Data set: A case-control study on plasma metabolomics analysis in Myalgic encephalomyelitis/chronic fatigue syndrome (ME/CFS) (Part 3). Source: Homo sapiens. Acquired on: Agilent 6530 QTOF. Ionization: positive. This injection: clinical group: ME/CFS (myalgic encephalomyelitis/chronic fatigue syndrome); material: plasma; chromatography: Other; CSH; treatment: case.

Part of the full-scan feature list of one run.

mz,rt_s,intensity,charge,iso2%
128.107,226,2.4e3,-,-
240.225,226,5.7e3,-,-
614.408,226,3.1e3,-,-
276.195,226,2.3e3,-,-
218.120,227,2.7e3,-,-
199.173,227,2.3e3,-,-
463.351,227,5.9e3,-,-
420.318,227,5.1e3,-,-
436.328,227,3.6e3,-,-
513.418,227,2.2e3,-,-
572.362,228,2.1e3,-,-
239.147,228,3.8e3,-,-
508.453,229,7.9e3,1,-
206.091,229,3.2e3,-,-
552.926,229,2.2e3,-,-
242.118,229,4.3e3,-,-
352.106,229,2.7e3,-,-
254.243,229,2.4e3,-,-
393.286,229,2.3e3,-,-
250.987,231,4.8e3,-,-
352.249,231,2.8e3,-,-
125.985,231,2.3e3,-,-
269.242,231,2.2e3,-,-
390.281,231,2.2e3,-,-
544.457,231,4.4e3,1,-
530.440,231,3.6e3,-,-
242.224,231,3.3e3,-,-
487.373,231,3.3e3,-,-
162.119,231,2.6e3,-,-
520.434,232,7.9e3,1,16
283.263,232,3.4e3,-,-
582.397,232,2.4e3,-,-
255.232,232,5.6e3,-,-
165.113,233,3.9e3,-,-
592.943,233,2.5e3,-,-
810.115,233,2.2e3,-,-
134.099,233,2.3e3,-,-
230.139,234,5.2e3,-,-
267.251,234,4.2e3,-,-
144.982,234,2.7e3,-,-
924.009,234,2.2e3,-,-
568.426,234,6.3e3,1,-
267.255,234,5.0e3,-,-
750.556,235,3.7e3,-,-
242.226,235,3.2e3,-,-
258.101,235,3.9e3,-,-
521.433,235,3.3e3,-,-
642.208,235,3.1e3,-,-
246.240,235,2.5e3,-,-
643.211,235,2.2e3,-,-
464.379,236,5.2e3,-,-
444.453,236,5.2e3,-,-
219.205,236,2.7e3,-,-
302.146,236,2.3e3,-,-
425.442,236,2.7e3,-,-
151.097,237,3.8e3,-,-
411.184,237,2.2e3,-,-
352.110,238,3.6e3,-,-
390.285,238,3.1e3,-,-
480.396,238,2.7e3,-,-
924.018,238,2.6e3,-,-
323.198,238,3.2e3,-,-
237.175,238,2.2e3,-,-
242.120,240,5.1e3,-,-
200.075,240,4.2e3,-,-
433.329,240,4.2e3,-,-
323.191,240,3.2e3,-,-
228.104,241,4.4e3,-,-
166.100,241,3.5e3,-,-
239.150,241,3.2e3,-,-
302.145,241,3.2e3,-,-
359.311,241,2.4e3,-,-
464.385,242,4.2e3,-,-
152.048,242,2.5e3,-,-
453.477,242,7.3e3,1,-
214.091,242,3.5e3,-,-
750.560,242,2.7e3,1,-
426.200,242,4.7e3,-,-
205.189,242,3.8e3,-,-
383.321,242,2.1e3,-,-
228.208,243,8.3e3,-,-
228.109,243,3.4e3,-,-
381.289,243,2.7e3,-,-
126.100,243,2.5e3,-,-
256.823,243,2.3e3,-,-
283.263,243,4.3e3,-,-
140.904,243,2.2e3,-,-
338.092,244,5.4e3,-,-
493.407,244,4.8e3,-,-
413.268,244,3.2e3,-,-
153.136,244,3.4e3,-,-
254.820,244,2.1e3,-,-
151.094,245,3.1e3,-,-
411.182,245,2.2e3,-,-
453.228,245,7.3e3,1,-
255.235,245,6.0e3,-,-
267.255,245,4.9e3,-,-
440.216,245,4.5e3,-,-
548.923,245,3.8e3,-,-
228.105,245,3.7e3,-,-
592.945,245,3.0e3,-,-
450.358,245,2.8e3,-,-
178.121,246,4.2e3,-,-
533.906,246,3.8e3,-,-
136.063,246,2.6e3,-,-
803.241,246,4.4e3,1,51
269.249,246,2.5e3,-,-
218.121,246,2.4e3,-,-
781.224,247,3.4e3,-,-
521.891,247,2.5e3,-,-
534.907,247,2.3e3,-,-
399.345,248,5.1e3,-,-
502.826,248,2.1e3,-,-
242.223,248,3.4e3,-,-
486.446,248,2.3e3,-,-
571.450,248,2.2e3,-,-
255.233,249,5.9e3,-,-
484.469,249,2.3e3,-,-
217.109,249,2.2e3,-,-
258.098,249,4.5e3,-,-
570.445,249,2.9e3,-,-
270.022,249,2.2e3,-,-
500.463,249,2.1e3,-,-
739.513,250,3.9e3,-,-
800.409,250,3.3e3,1,92
697.526,250,3.3e3,1,-
740.528,250,3.2e3,-,-
138.126,250,5.2e3,-,-
162.116,250,2.1e3,-,-
254.240,251,2.5e3,-,-
219.205,251,2.4e3,-,-
447.349,251,2.4e3,-,-
272.262,251,3.7e3,-,-
256.819,251,2.5e3,-,-
228.206,252,7.4e3,-,-
538.367,252,4.1e3,-,-
806.552,252,3.2e3,-,-
436.331,252,2.7e3,-,-
246.238,252,2.1e3,-,-
522.463,252,8.0e3,1,-
228.108,252,3.2e3,-,-
239.149,252,2.6e3,-,-
559.948,253,5.5e3,1,-
765.553,253,3.3e3,-,-
138.905,253,3.3e3,-,-
536.473,253,2.9e3,-,-
807.546,253,2.2e3,-,-
151.097,254,3.3e3,-,-
381.284,254,2.8e3,-,-
764.570,254,2.2e3,-,-
592.945,254,2.8e3,1,-
521.892,254,2.3e3,-,-
162.119,254,2.3e3,-,-
144.982,254,2.2e3,-,-
242.123,255,3.9e3,-,-
393.286,255,2.4e3,-,-
534.454,255,4.2e3,-,-
302.144,255,3.7e3,-,-
206.090,255,3.5e3,-,-
214.090,255,3.1e3,-,-
765.542,255,3.1e3,-,-
537.327,255,2.7e3,-,-
806.548,255,2.7e3,-,-
778.551,255,2.3e3,1,-
506.424,255,2.1e3,-,-
534.449,256,5.3e3,1,-
447.345,256,3.6e3,-,-
258.100,256,3.5e3,-,-
724.543,256,2.9e3,-,-
166.099,256,2.9e3,-,-
120.089,256,2.3e3,-,-
517.464,257,9.6e3,1,-
614.409,257,3.3e3,-,-
242.223,257,2.7e3,-,-
323.197,257,2.4e3,-,-
599.504,257,3.1e3,-,-
826.426,257,2.5e3,-,-
352.108,258,2.5e3,-,-
429.373,258,3.1e3,-,-
272.264,259,3.6e3,-,-
426.197,259,4.2e3,-,-
436.333,260,3.2e3,-,-
548.926,260,3.1e3,-,-
804.556,260,2.8e3,1,-
500.467,260,2.3e3,-,-
199.168,260,2.2e3,-,-
392.285,260,5.4e3,-,-
575.500,260,4.0e3,1,-
491.385,260,2.3e3,-,-
592.956,260,2.2e3,-,-
534.460,261,3.5e3,-,-
464.382,262,5.2e3,-,-
242.121,262,4.3e3,-,-
276.198,262,2.7e3,-,-
435.321,262,6.0e3,-,-
426.202,262,5.7e3,-,-
338.093,263,5.9e3,-,-
302.146,263,3.3e3,-,-
677.556,263,3.0e3,-,-
462.148,263,2.7e3,-,-
